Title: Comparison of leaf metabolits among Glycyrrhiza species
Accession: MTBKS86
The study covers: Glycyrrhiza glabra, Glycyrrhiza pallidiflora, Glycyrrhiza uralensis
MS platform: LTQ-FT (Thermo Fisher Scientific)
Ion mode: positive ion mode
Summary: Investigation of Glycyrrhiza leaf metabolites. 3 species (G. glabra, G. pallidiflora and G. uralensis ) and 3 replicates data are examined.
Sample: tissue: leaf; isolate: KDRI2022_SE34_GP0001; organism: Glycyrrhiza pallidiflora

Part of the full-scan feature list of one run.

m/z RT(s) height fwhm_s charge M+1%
667.322 1180 3.0e4 17 1 21
687.239 1180 3.0e4 17 - -
344.123 1180 2.4e4 11 2 38
776.319 1180 2.1e4 15 1 36
380.192 1182 3.3e4 11 1 25
693.256 1182 2.7e4 17 1 33
506.194 1182 2.5e4 12 - -
380.192 1185 3.3e4 11 1 25
385.137 1185 2.6e4 12 - -
379.039 1185 2.6e4 31 - -
235.180 1187 9.3e4 22 - -
1125.686 1188 1.9e4 92 - -
467.210 1192 1.9e4 7 - -
383.095 1195 2.1e4 6 - -
271.188 1195 2.1e4 29 - -
379.063 1197 2.0e4 6 - -
935.267 1198 5.8e4 16 1 42
957.249 1198 2.3e4 16 1 49
374.108 1201 4.2e4 10 - -
309.999 1207 3.8e4 10 - -
383.095 1207 3.0e4 16 - -
747.233 1207 2.5e4 10 - -
378.140 1207 2.3e4 13 - -
369.175 1207 1.9e4 7 - -
759.327 1208 4.9e4 7 1 29
386.192 1208 3.9e4 10 1 19
391.147 1208 3.3e4 10 1 16
754.372 1208 3.0e4 9 1 31
377.042 1208 2.9e4 12 1 12
742.277 1208 2.9e4 10 - -
391.154 1208 2.4e4 10 - -
453.128 1210 2.6e4 12 - -
374.108 1213 4.2e4 10 1 12
380.032 1214 5.0e4 16 - -
379.064 1215 3.6e4 23 - -
271.188 1218 2.1e4 32 - -
377.042 1221 3.3e4 20 - -
741.203 1221 2.4e4 10 1 45
304.139 1223 2.5e4 10 - -
396.062 1225 2.8e4 6 - -
